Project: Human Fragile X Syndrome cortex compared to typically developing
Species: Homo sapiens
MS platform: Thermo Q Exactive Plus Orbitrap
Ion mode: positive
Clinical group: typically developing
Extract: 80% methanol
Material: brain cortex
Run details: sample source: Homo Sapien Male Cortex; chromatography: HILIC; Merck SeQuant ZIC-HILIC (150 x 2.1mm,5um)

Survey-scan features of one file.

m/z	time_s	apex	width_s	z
75.056	66	3.2e4	51	-
160.170	67	3.6e4	16	-
274.274	67	3.6e4	54	-
136.084	67	3.2e4	18	-
79.042	67	2.7e4	37	-
227.154	67	2.5e4	10	-
97.065	69	3.1e4	22	-
240.171	69	2.7e4	20	-
140.070	69	2.7e4	26	-
164.115	69	2.5e4	15	-
111.081	69	2.2e4	9	-
226.913	70	1.6e5	13	-
224.914	70	1.5e5	7	-
324.217	70	3.4e4	26	-
399.250	70	3.1e4	16	-
167.107	70	2.9e4	23	-
301.141	70	2.8e4	13	-
88.073	70	2.6e4	16	-
151.112	70	2.0e4	7	-
278.038	72	3.1e5	9	-
105.954	72	2.2e5	9	-
423.130	72	1.8e5	9	-
411.094	72	1.7e5	10	-
369.084	72	1.6e5	9	-
280.036	72	1.5e5	12	-
290.074	72	1.3e5	12	-
236.028	72	1.3e5	12	-
425.128	72	9.9e4	12	-
238.026	72	6.5e4	15	-
470.420	72	4.7e4	6	-
409.151	72	4.7e4	25	-
213.185	72	4.3e4	20	-
129.070	72	4.0e4	20	-
237.196	72	3.4e4	77	-
222.149	72	3.0e4	64	-
167.093	72	3.0e4	12	-
198.149	72	2.8e4	13	-
170.093	72	2.6e4	10	-
181.122	72	2.6e4	28	-
437.165	73	1.6e5	25	-
133.076	73	1.5e5	20	-
173.115	73	7.6e4	31	-
256.169	73	6.5e4	13	-
292.073	73	5.8e4	10	-
161.107	73	5.1e4	26	-
130.164	73	4.9e4	35	-
172.076	73	4.2e4	20	-
148.087	73	4.1e4	32	-
165.139	73	4.0e4	32	-
98.097	73	3.6e4	23	-
465.196	73	3.6e4	9	-
167.118	73	3.6e4	37	-
155.118	73	3.4e4	16	-
160.076	73	2.8e4	23	-
208.133	73	2.8e4	23	-
108.056	73	2.8e4	18	-
96.081	73	2.6e4	10	-
610.183	73	2.3e4	12	-
130.154	75	7.0e4	35	-
114.062	75	3.7e4	64	-
160.097	75	3.2e4	18	-
115.123	75	3.0e4	34	-
212.033	75	2.8e4	16	-
327.073	76	1.1e5	16	-
175.119	76	3.9e4	6	-
183.070	76	2.7e4	41	-
133.086	76	2.5e4	10	-
92.058	76	2.5e4	13	-
203.223	77	3.9e4	19	-
132.166	77	3.3e4	23	-
262.144	77	3.1e4	66	-
131.962	79	5.3e4	26	-
74.072	80	2.0e5	12	-
212.106	80	6.6e4	19	-
116.053	80	4.0e4	7	-
118.069	80	3.1e4	19	-
263.081	80	3.0e4	28	-
235.080	80	2.7e4	16	-
133.105	82	4.1e4	9	-
131.156	82	3.8e4	31	-
212.085	83	1.1e5	13	-
214.099	83	9.5e4	15	-
520.355	83	7.5e4	6	-
858.524	83	6.4e4	9	-
808.559	83	6.1e4	6	-
215.094	83	5.4e4	7	-
599.503	85	6.1e5	9	1
887.564	85	5.9e5	9	1
840.574	85	4.4e5	10	1
810.681	85	4.1e5	9	1
625.519	85	3.9e5	7	1
475.297	85	3.0e5	9	1
651.535	85	2.6e5	9	1
492.324	85	2.4e5	7	1
826.676	85	2.4e5	9	1
603.535	85	2.4e5	10	-
812.543	85	2.4e5	10	1
890.640	85	2.1e5	9	1
549.488	85	1.8e5	9	1
876.559	85	1.7e5	9	1
792.670	85	1.7e5	10	1
604.538	85	1.6e5	7	-
92.949	85	1.3e5	7	-
297.082	85	1.2e5	15	-
885.549	85	1.0e5	7	-
902.576	85	1.0e5	9	1
814.676	85	9.8e4	12	1
212.087	85	9.7e4	7	-
601.518	85	9.4e4	9	-
882.606	85	8.7e4	7	-
648.629	85	8.4e4	9	-
623.503	85	8.2e4	7	-
834.528	85	7.9e4	9	1
810.527	85	7.2e4	6	-
93.060	85	6.8e4	9	-
800.660	85	6.7e4	10	-
822.681	85	5.4e4	9	-
906.634	85	5.2e4	7	-
605.551	86	5.0e5	10	1
485.290	86	4.6e5	13	1
663.454	86	3.2e5	12	1
762.528	86	3.0e5	10	1
371.101	86	2.9e5	10	1
579.535	86	2.8e5	9	1
502.316	86	2.6e5	13	1
551.504	86	2.3e5	10	1
808.666	86	2.3e5	12	1
223.064	86	2.1e5	13	-
575.503	86	1.8e5	9	1
854.575	86	1.8e5	9	1
628.195	86	1.7e5	12	1
828.691	86	1.6e5	10	1
859.532	86	1.4e5	10	1
702.213	86	1.4e5	12	1
816.574	86	1.4e5	10	1
814.558	86	1.3e5	9	1
87.839	86	1.2e5	10	-
518.311	86	1.2e5	13	1
796.665	86	1.2e5	10	1
554.176	86	1.2e5	9	1
499.269	86	1.1e5	19	-
776.232	86	1.0e5	7	3
445.120	86	9.3e4	10	-
655.566	86	9.3e4	9	-
824.696	86	9.2e4	13	-
530.348	86	9.2e4	7	-
928.591	86	8.4e4	7	1
583.386	86	8.4e4	9	-
149.045	86	8.2e4	7	-
850.250	86	7.6e4	10	1
777.233	86	6.8e4	10	1
908.649	86	6.5e4	6	-
782.649	86	6.2e4	12	1
865.578	86	6.0e4	6	-
546.342	86	5.6e4	6	-
766.561	86	5.0e4	6	-
463.130	86	4.8e4	6	-
87.951	86	4.8e4	7	-
429.315	86	4.5e4	10	-
911.563	86	4.4e4	6	-
353.196	88	4.2e5	17	1
501.285	88	1.6e5	13	-
806.570	88	1.3e5	10	1
692.919	88	1.2e5	10	2
818.589	88	1.0e5	12	1
355.070	88	1.0e5	15	-
748.526	88	8.3e4	13	-
517.280	88	8.2e4	13	-
281.051	88	7.6e4	10	-
880.588	88	4.7e4	7	-
728.603	89	2.9e5	16	-
732.556	89	2.0e5	13	1
782.569	89	1.9e5	15	1
768.553	89	1.4e5	15	1
764.939	89	1.2e5	9	2
592.325	89	1.1e5	26	-
706.935	89	8.9e4	10	2
264.268	89	8.3e4	20	-
567.554	89	7.9e4	17	-
750.541	89	5.0e4	9	-
773.945	91	4.6e5	10	2
787.961	91	4.6e5	12	2
703.575	91	4.1e5	16	1
736.927	91	1.9e5	7	2
710.593	91	1.5e5	22	1
810.601	91	1.3e5	15	1
758.569	91	9.6e4	15	1
752.559	91	9.4e4	15	-
778.955	91	8.7e4	12	2
872.645	91	7.7e4	13	-
699.245	91	7.4e4	17	-
981.340	91	6.6e4	10	-
750.943	91	6.4e4	6	-
81.289	91	6.4e4	17	-
483.274	91	6.0e4	10	-
610.184	91	5.9e4	10	-
675.543	91	5.7e4	12	-
819.287	91	5.6e4	12	-
536.165	91	5.2e4	35	-
84.509	91	5.2e4	10	-
435.167	92	2.0e5	7	-
729.589	92	1.5e5	16	1
788.616	92	1.2e5	32	1
706.538	92	1.0e5	15	1
838.467	92	1.0e5	7	2
786.601	92	9.9e4	16	1
918.688	92	9.5e4	23	-
777.563	92	6.2e4	13	-
511.303	92	5.1e4	10	-
334.113	92	3.7e4	6	-
204.087	94	4.4e5	23	1
372.293	94	2.9e5	22	1
852.482	94	1.7e5	9	2
549.544	94	1.5e5	19	-
759.636	94	1.4e5	35	-
512.197	94	8.9e4	6	-
954.514	94	7.6e4	7	2
336.326	94	4.8e4	10	-
467.277	94	4.7e4	13	-
73.026	96	3.2e5	9	-
454.155	96	2.4e5	10	-
339.289	96	2.4e5	28	1
756.635	96	2.1e5	20	1
344.262	96	1.0e5	20	-
73.137	96	7.5e4	7	-
73.025	96	6.5e4	9	-
294.206	96	5.3e4	10	-
150.055	96	4.9e4	9	-
576.571	98	3.9e5	22	1
275.095	98	3.4e5	20	-
548.540	98	3.2e5	22	-
186.076	98	2.8e5	22	-
594.582	98	2.7e5	19	1
566.551	98	2.0e5	20	-
358.368	98	1.6e5	33	-
126.055	98	1.3e5	39	-
738.624	98	1.2e5	20	1
197.045	98	1.1e5	17	-
151.039	98	9.1e4	17	-
464.313	98	8.7e4	19	-
860.313	98	6.5e4	7	-
179.034	98	5.6e4	9	-
401.342	98	4.3e4	6	-
900.675	98	3.8e4	12	-
525.302	99	8.0e4	20	-
596.598	99	6.6e4	14	-
299.258	99	4.5e4	9	-
383.331	99	4.0e4	23	-
187.097	99	3.5e4	6	-
526.314	101	5.1e5	26	1
570.283	101	3.2e5	22	-
341.305	101	2.9e5	30	1
144.066	101	2.1e5	23	-
526.293	101	1.5e5	25	-
602.338	101	1.4e5	28	-
924.502	101	1.3e5	13	2
256.082	101	1.2e5	20	-
253.216	101	1.0e5	19	-
745.251	101	7.1e4	16	-
243.186	102	2.8e5	22	-
313.274	102	2.6e5	28	-
272.222	102	2.4e5	14	-
361.273	102	1.7e5	25	-
293.106	102	1.7e5	19	-
466.329	102	1.6e5	26	-
284.295	102	1.5e5	38	-
947.524	102	9.5e4	19	2
305.159	102	9.4e4	10	-
485.333	102	9.3e4	17	-
103.723	102	8.6e4	9	-
103.778	102	7.7e4	9	-
271.227	102	7.5e4	12	-
196.060	102	7.4e4	13	-
288.199	102	7.0e4	9	-
167.034	102	6.8e4	13	-
344.279	102	6.8e4	14	-
214.071	102	6.0e4	9	-
168.066	102	5.7e4	17	-
524.298	104	3.0e5	23	-
472.218	104	1.4e5	13	-
438.298	104	1.1e5	20	-
335.185	104	1.1e5	26	-
286.238	104	1.0e5	23	-
295.227	104	9.5e4	25	-
502.291	104	8.4e4	26	-
910.487	104	7.7e4	14	2
621.304	104	7.4e4	13	-
248.128	104	6.9e4	14	-
311.258	104	6.6e4	16	-
281.247	104	6.0e4	19	-
520.340	104	5.0e4	10	-
338.142	105	5.1e5	13	1
290.142	105	3.5e5	10	-
480.309	105	2.3e5	23	-
555.293	105	2.1e5	23	-
266.139	105	1.8e5	25	-
267.195	105	1.4e5	14	-
272.258	105	1.3e5	23	-
288.180	105	1.2e5	13	-
284.961	105	1.0e5	19	-
297.242	105	8.2e4	17	-
760.638	105	8.1e4	29	-
537.367	105	7.5e4	17	-
356.185	107	6.2e5	23	1
103.956	107	4.7e5	12	-
601.335	107	4.4e5	29	-
454.293	107	4.2e5	23	1
184.073	107	2.9e5	35	-
147.081	107	2.1e5	32	-
232.137	107	2.0e5	9	-
105.954	107	2.0e5	19	-
205.159	107	1.7e5	20	-
355.212	107	1.5e5	19	-
544.340	107	1.3e5	28	-
571.286	107	1.1e5	20	-
249.185	107	9.6e4	12	-
279.232	107	9.2e4	16	-
286.958	107	9.1e4	16	-
302.196	107	8.7e4	13	-
581.308	107	6.1e4	17	-
279.093	108	5.7e5	22	-
111.092	108	5.1e5	16	-
74.072	108	4.9e5	10	-
114.128	108	4.9e5	10	-
172.112	108	4.8e5	17	-
183.186	108	3.6e5	10	-
535.197	108	3.6e5	14	-
156.158	108	3.3e5	16	-
292.202	108	3.2e5	16	-
115.087	108	3.0e5	6	-
73.077	108	2.9e5	16	-
85.077	108	2.8e5	7	-
99.092	108	2.7e5	9	-
143.082	108	2.4e5	14	-
112.087	108	2.3e5	13	-
97.076	108	2.2e5	20	-
131.064	108	2.1e5	14	-
143.118	108	1.8e5	25	-
278.038	108	1.7e5	20	-
246.116	108	1.6e5	10	-
149.133	108	1.6e5	20	-
290.075	108	1.6e5	13	-
87.092	108	1.4e5	13	-
233.190	108	1.3e5	26	-
167.143	108	1.2e5	14	-
189.112	108	1.1e5	23	-
309.227	108	1.1e5	13	-
193.159	108	1.1e5	12	-
129.048	108	1.1e5	10	-
153.139	108	1.0e5	10	-
192.138	108	9.9e4	14	-
573.304	108	9.7e4	19	-
280.036	108	9.4e4	10	-
251.201	108	9.1e4	16	-
240.105	108	8.4e4	10	-
315.180	108	8.1e4	7	-
175.148	108	7.9e4	14	-
140.011	108	7.4e4	17	-
320.132	108	6.7e4	9	-
713.344	108	6.3e4	23	-
331.205	109	5.6e5	12	1
518.170	109	5.4e5	13	1
258.116	109	5.0e5	16	-
260.132	109	2.6e5	13	-
218.121	109	2.4e5	10	-
300.217	109	1.4e5	10	-
262.147	109	1.4e5	16	-
269.138	109	1.4e5	23	-
316.103	109	1.2e5	22	-
244.227	109	1.1e5	20	-
253.180	109	1.1e5	17	-
334.186	109	8.9e4	12	-
283.190	109	7.4e4	10	-
317.211	109	6.6e4	12	-
272.131	111	3.7e5	10	-
494.324	111	3.5e5	23	1
237.148	111	2.8e5	17	-
171.102	111	2.7e5	23	-
207.123	111	2.2e5	19	-
209.154	111	2.0e5	20	-
147.117	111	1.5e5	20	-
335.221	111	1.1e5	20	-
237.185	111	1.1e5	14	-
348.238	111	8.5e4	10	-
311.185	111	8.3e4	26	-
242.121	111	7.7e4	7	-
179.107	112	5.9e5	17	1
109.102	112	5.8e5	22	-
233.117	112	5.6e5	10	-
201.127	112	4.7e5	16	1
232.100	112	4.6e5	10	-
153.091	112	4.5e5	22	-
251.128	112	4.4e5	12	-
235.133	112	3.4e5	19	-
168.069	112	3.3e5	14	-
149.096	112	3.1e5	27	-
125.096	112	2.8e5	22	-
219.138	112	2.7e5	17	-
151.112	112	2.7e5	22	-
123.117	112	2.6e5	20	-
